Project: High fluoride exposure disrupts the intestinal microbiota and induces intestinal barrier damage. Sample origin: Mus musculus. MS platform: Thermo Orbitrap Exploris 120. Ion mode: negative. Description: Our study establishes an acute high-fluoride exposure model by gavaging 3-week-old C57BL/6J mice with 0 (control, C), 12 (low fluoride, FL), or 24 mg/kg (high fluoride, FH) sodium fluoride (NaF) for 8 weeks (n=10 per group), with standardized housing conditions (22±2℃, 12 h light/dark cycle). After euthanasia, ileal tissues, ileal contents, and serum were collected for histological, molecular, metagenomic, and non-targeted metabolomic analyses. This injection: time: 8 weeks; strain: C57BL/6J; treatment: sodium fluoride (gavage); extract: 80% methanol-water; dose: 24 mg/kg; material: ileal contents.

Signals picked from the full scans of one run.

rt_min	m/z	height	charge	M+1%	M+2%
6.45	611.4073	2.0e6	1	45	38
6.45	473.2894	5.2e5	-	-	-
6.45	100.9389	6.9e5	-	-	-
6.46	609.4725	7.6e5	1	34	-
6.46	497.2770	6.0e5	1	34	-
6.46	410.2723	3.8e5	1	32	-
6.46	353.1730	6.6e5	1	22	40
6.47	351.2019	2.7e6	1	23	6
6.47	317.1968	4.9e5	1	24	-
6.47	305.1967	4.0e5	-	-	-
6.49	144.9310	4.1e5	-	-	-
6.49	339.2144	6.6e5	1	19	-
6.49	847.6657	4.5e5	1	52	21
6.50	371.1521	1.9e6	1	24	4
6.50	623.4153	1.2e6	1	42	12
6.50	100.9291	7.2e5	-	-	-
6.51	453.1941	8.0e5	1	31	-
6.51	473.3263	1.3e6	1	30	-
6.51	285.2429	5.1e5	1	27	-
6.51	573.2516	3.7e5	1	33	-
6.52	474.3018	6.6e5	-	-	-
6.53	455.2310	4.0e5	-	-	-
6.53	466.3293	1.4e6	1	24	-
6.54	100.9292	6.9e5	-	-	-
6.56	117.9284	3.1e6	-	-	-
6.56	327.2323	1.6e6	1	25	-
6.56	488.0736	1.1e6	1	27	93
6.56	327.1263	1.1e6	1	23	-
6.56	446.1313	9.3e5	1	34	34
6.56	378.3004	5.5e5	1	18	-
6.56	806.5983	1.2e6	1	45	-
6.56	475.1627	4.5e5	1	32	41
6.56	425.1627	3.8e5	-	-	-
6.56	796.5708	3.8e5	-	-	-
6.57	100.9070	3.7e5	-	-	-
6.57	153.8683	9.5e5	-	-	-
6.57	167.8364	3.8e5	-	-	-
6.58	155.8653	8.1e5	-	-	-
6.59	360.2666	5.0e5	1	24	32
6.61	605.4053	5.3e5	1	33	-
